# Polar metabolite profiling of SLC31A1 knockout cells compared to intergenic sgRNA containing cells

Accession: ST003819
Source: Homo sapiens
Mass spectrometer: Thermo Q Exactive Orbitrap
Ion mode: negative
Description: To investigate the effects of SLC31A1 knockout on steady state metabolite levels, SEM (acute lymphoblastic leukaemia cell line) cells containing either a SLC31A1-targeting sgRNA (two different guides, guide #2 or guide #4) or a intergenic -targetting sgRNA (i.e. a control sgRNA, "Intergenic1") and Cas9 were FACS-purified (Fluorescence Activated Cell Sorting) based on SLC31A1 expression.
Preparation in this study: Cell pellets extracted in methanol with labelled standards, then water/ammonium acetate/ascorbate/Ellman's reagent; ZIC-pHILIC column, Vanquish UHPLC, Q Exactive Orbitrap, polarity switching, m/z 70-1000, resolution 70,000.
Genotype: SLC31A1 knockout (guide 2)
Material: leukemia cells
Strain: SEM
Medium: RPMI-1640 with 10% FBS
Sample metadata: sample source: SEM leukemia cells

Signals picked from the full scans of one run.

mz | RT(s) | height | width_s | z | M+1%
94.981 | 13 | 3.6e6 | 5 | - | -
94.981 | 15 | 3.6e6 | 9 | - | -
94.981 | 26 | 3.8e6 | 13 | - | -
94.981 | 53 | 3.8e6 | 43 | - | -
245.971 | 62 | 2.0e6 | 49 | 1 | 8
94.981 | 87 | 3.9e6 | 22 | - | -
885.556 | 91 | 6.6e6 | 10 | 1 | 51
788.551 | 92 | 3.6e6 | 14 | 1 | 47
654.304 | 93 | 8.2e6 | 9 | 1 | 31
484.305 | 93 | 3.2e6 | 9 | 1 | 26
284.260 | 93 | 2.3e6 | 9 | 1 | 18
626.274 | 93 | 1.6e6 | 9 | 1 | 30
312.291 | 94 | 2.0e6 | 9 | 1 | 20
339.200 | 97 | 8.0e6 | 13 | 1 | 21
766.546 | 97 | 2.0e6 | 15 | 1 | 44
325.185 | 98 | 3.9e7 | 14 | 1 | 19
374.245 | 98 | 4.1e6 | 10 | 1 | 24
820.575 | 98 | 3.7e6 | 30 | - | -
311.169 | 99 | 5.7e7 | 14 | 1 | 19
846.594 | 99 | 2.1e6 | 31 | 1 | 50
283.264 | 100 | 9.2e6 | 15 | 1 | 22
297.153 | 101 | 3.3e7 | 14 | 1 | 17
255.233 | 102 | 1.7e7 | 15 | 1 | 19
268.983 | 102 | 2.3e6 | 6 | - | -
821.579 | 102 | 1.9e6 | 25 | - | -
848.609 | 102 | 1.8e6 | 44 | 1 | 54
336.021 | 102 | 1.5e6 | 11 | - | -
379.007 | 103 | 3.8e8 | 13 | 1 | 17
422.996 | 103 | 3.1e8 | 14 | 1 | 19
349.009 | 103 | 7.1e6 | 13 | 1 | 16
347.035 | 103 | 4.9e6 | 11 | 1 | 22
265.029 | 103 | 4.6e6 | 13 | 1 | 11
420.033 | 103 | 1.5e6 | 11 | 1 | 24
226.018 | 105 | 1.3e8 | 14 | 1 | 10
153.997 | 105 | 9.6e7 | 14 | 1 | 6
306.985 | 105 | 4.1e7 | 13 | 1 | 12
350.975 | 105 | 2.5e7 | 13 | 1 | 15
242.013 | 105 | 2.4e7 | 14 | 1 | 12
735.175 | 105 | 1.0e7 | 11 | 1 | 37
364.986 | 105 | 6.6e6 | 14 | 1 | 18
454.968 | 105 | 6.1e6 | 14 | 1 | 21
749.194 | 105 | 5.5e6 | 13 | 1 | 45
276.988 | 105 | 3.5e6 | 11 | - | -
260.992 | 105 | 2.5e6 | 14 | 1 | 14
224.002 | 105 | 2.1e6 | 13 | - | -
447.134 | 105 | 1.6e6 | 13 | 1 | 30
333.014 | 106 | 5.8e7 | 13 | 1 | 15
332.006 | 106 | 8.9e6 | 14 | - | -
721.160 | 106 | 7.2e6 | 11 | 1 | 38
180.013 | 106 | 3.2e6 | 11 | 1 | 8
378.981 | 106 | 2.7e6 | 13 | - | -
94.114 | 106 | 2.5e6 | 10 | - | -
422.966 | 106 | 2.1e6 | 13 | - | -
123.999 | 106 | 1.7e6 | 14 | - | -
847.007 | 107 | 5.5e7 | 11 | 1 | 38
382.005 | 107 | 6.0e6 | 11 | - | -
152.989 | 107 | 6.0e6 | 14 | - | -
381.012 | 107 | 5.3e6 | 13 | - | -
275.979 | 107 | 3.1e6 | 13 | - | -
378.987 | 107 | 1.8e6 | 13 | - | -
259.984 | 107 | 1.8e6 | 13 | - | -
169.992 | 108 | 3.3e6 | 17 | - | -
293.176 | 108 | 3.0e6 | 14 | 1 | 16
408.980 | 108 | 2.8e6 | 13 | 1 | 18
171.139 | 113 | 1.9e6 | 10 | 1 | 13
456.974 | 113 | 1.6e6 | 11 | 1 | 24
547.962 | 114 | 2.7e7 | 13 | 1 | 24
157.123 | 116 | 5.1e6 | 9 | 1 | 10
94.981 | 116 | 4.4e6 | 26 | - | -
192.049 | 118 | 6.3e6 | 9 | 1 | 10
289.102 | 118 | 1.6e6 | 8 | 1 | 15
333.092 | 119 | 3.4e6 | 9 | 1 | 16
212.012 | 119 | 1.7e6 | 7 | 1 | 12
143.108 | 121 | 2.8e6 | 9 | 1 | 9
242.176 | 125 | 3.7e6 | 8 | 1 | 13
129.092 | 129 | 3.3e6 | 7 | 1 | 7
457.053 | 129 | 2.4e6 | 9 | 1 | 24
646.988 | 132 | 2.8e6 | 7 | 1 | 27
136.994 | 132 | 2.0e6 | 3 | - | -
150.990 | 132 | 1.8e6 | 3 | - | -
153.023 | 133 | 5.3e6 | 6 | 1 | 4
94.981 | 133 | 4.3e6 | 19 | - | -
169.992 | 136 | 1.4e7 | 9 | - | -
138.019 | 136 | 4.0e6 | 5 | - | -
115.076 | 136 | 3.8e6 | 6 | - | -
122.007 | 138 | 2.4e6 | 7 | - | -
141.983 | 138 | 2.1e6 | 7 | 1 | 9
155.986 | 139 | 1.4e7 | 13 | 1 | 7
199.976 | 139 | 2.4e6 | 13 | 1 | 9
161.036 | 140 | 4.4e6 | 13 | 1 | 11
136.994 | 143 | 4.1e6 | 12 | - | -
138.020 | 144 | 5.7e6 | 13 | - | -
169.992 | 152 | 2.3e7 | 15 | - | -
150.990 | 153 | 4.4e6 | 22 | - | -
136.994 | 155 | 5.7e6 | 13 | - | -
138.020 | 157 | 7.8e6 | 8 | - | -
122.007 | 157 | 5.3e6 | 16 | - | -
94.981 | 157 | 4.7e6 | 27 | - | -
180.988 | 158 | 8.4e6 | 27 | - | -
120.009 | 164 | 1.6e6 | 103 | - | -
178.984 | 165 | 1.5e6 | 29 | - | -
170.001 | 166 | 1.1e7 | 13 | 1 | 8
261.937 | 166 | 1.6e6 | 13 | 1 | 8
126.012 | 167 | 1.7e6 | 8 | - | -
220.019 | 168 | 3.5e6 | 103 | - | -
169.992 | 169 | 2.7e7 | 36 | - | -
147.020 | 169 | 1.0e7 | 102 | - | -
138.020 | 169 | 8.0e6 | 12 | - | -
178.992 | 171 | 2.1e8 | 103 | 1 | 8
148.994 | 171 | 1.2e8 | 104 | 1 | 8
446.971 | 171 | 8.1e7 | 79 | 1 | 19
222.982 | 171 | 7.6e7 | 81 | 1 | 9
164.989 | 171 | 3.1e7 | 106 | - | -
161.989 | 171 | 7.2e6 | 52 | - | -
136.994 | 171 | 6.5e6 | 15 | 1 | 8
94.981 | 171 | 4.6e6 | 15 | - | -
193.008 | 172 | 4.7e7 | 109 | 1 | 9
120.999 | 172 | 2.0e7 | 103 | 1 | 6
150.002 | 172 | 9.9e6 | 102 | - | -
178.985 | 173 | 1.6e6 | 37 | - | -
124.994 | 174 | 1.5e6 | 45 | - | -
136.994 | 175 | 6.5e6 | 9 | - | -
224.978 | 175 | 3.3e6 | 79 | - | -
138.020 | 179 | 7.8e6 | 12 | - | -
166.054 | 179 | 1.6e6 | 223 | - | -
468.953 | 180 | 2.6e6 | 59 | - | -
227.020 | 180 | 2.1e6 | 12 | 1 | 11
490.881 | 181 | 1.8e6 | 64 | - | -
136.994 | 182 | 5.8e6 | 10 | - | -
94.981 | 183 | 4.8e6 | 13 | - | -
165.992 | 190 | 2.7e6 | 102 | - | -
138.020 | 193 | 7.5e6 | 17 | - | -
136.994 | 194 | 5.6e6 | 5 | - | -
111.009 | 194 | 4.9e6 | 9 | 1 | 6
94.981 | 194 | 4.7e6 | 13 | - | -
178.985 | 194 | 1.5e6 | 31 | - | -
178.985 | 201 | 1.6e6 | 21 | - | -
458.909 | 206 | 6.2e7 | 44 | 1 | 17
195.004 | 206 | 2.1e6 | 112 | - | -
365.975 | 206 | 1.5e6 | 27 | - | -
124.991 | 207 | 9.9e6 | 7 | 1 | 2
410.960 | 208 | 2.7e6 | 22 | 1 | 18
178.984 | 209 | 1.5e6 | 43 | - | -
124.992 | 210 | 7.0e6 | 6 | 1 | 3
122.007 | 215 | 4.8e6 | 25 | - | -
138.986 | 215 | 3.4e6 | 7 | - | -
135.986 | 215 | 3.1e6 | 76 | - | -
886.859 | 215 | 1.6e6 | 25 | - | -
124.994 | 217 | 4.9e6 | 9 | - | -
123.009 | 217 | 3.6e6 | 8 | - | -
136.994 | 218 | 6.0e6 | 28 | - | -
110.991 | 219 | 2.0e7 | 9 | - | -
138.986 | 222 | 6.2e6 | 7 | - | -
151.963 | 223 | 1.8e6 | 38 | - | -
152.971 | 224 | 2.8e6 | 43 | - | -
110.991 | 225 | 2.5e7 | 6 | - | -
854.888 | 225 | 7.0e6 | 24 | 1 | 39
129.019 | 225 | 1.9e6 | 10 | - | -
169.992 | 227 | 2.6e7 | 16 | - | -
426.907 | 227 | 3.7e6 | 26 | - | -
122.007 | 227 | 3.7e6 | 15 | - | -
426.913 | 227 | 3.4e6 | 22 | - | -
153.007 | 227 | 2.9e6 | 37 | - | -
200.956 | 227 | 1.9e6 | 41 | - | -
428.932 | 229 | 7.0e7 | 32 | - | -
170.958 | 229 | 5.9e6 | 37 | - | -
430.928 | 229 | 3.1e6 | 26 | - | -
186.957 | 230 | 7.6e6 | 37 | - | -
184.961 | 231 | 8.0e7 | 41 | - | -
292.964 | 231 | 3.6e7 | 33 | - | -
142.963 | 231 | 1.1e7 | 37 | - | -
426.967 | 231 | 3.2e6 | 32 | 1 | 21
429.936 | 232 | 1.1e7 | 33 | - | -
426.937 | 233 | 5.6e8 | 32 | 1 | 17
124.994 | 233 | 7.4e6 | 7 | - | -
261.958 | 233 | 2.2e6 | 32 | 1 | 19
154.963 | 234 | 4.4e7 | 43 | - | -
338.958 | 234 | 3.5e7 | 29 | 1 | 14
126.968 | 234 | 2.1e7 | 39 | 1 | 6
123.009 | 234 | 6.3e6 | 34 | - | -
382.947 | 234 | 5.6e6 | 38 | 1 | 21
294.960 | 234 | 5.1e6 | 30 | - | -
291.956 | 234 | 4.5e6 | 36 | - | -
293.968 | 234 | 4.4e6 | 28 | - | -
114.968 | 234 | 4.3e6 | 39 | - | -
228.951 | 235 | 1.4e7 | 39 | - | -
136.004 | 235 | 4.2e6 | 33 | - | -
139.989 | 235 | 2.5e6 | 7 | - | -
426.961 | 237 | 2.2e6 | 24 | - | -
289.954 | 238 | 5.5e6 | 38 | - | -
823.916 | 238 | 5.1e6 | 29 | - | -
155.966 | 238 | 3.1e6 | 43 | - | -
156.959 | 240 | 4.3e6 | 41 | - | -
128.964 | 240 | 2.0e6 | 37 | - | -
169.992 | 241 | 3.9e7 | 11 | - | -
185.964 | 242 | 5.3e6 | 40 | - | -
82.996 | 242 | 2.8e6 | 72 | - | -
618.957 | 246 | 4.5e6 | 40 | - | -
153.992 | 247 | 6.1e6 | 31 | - | -
169.992 | 248 | 6.5e7 | 7 | - | -
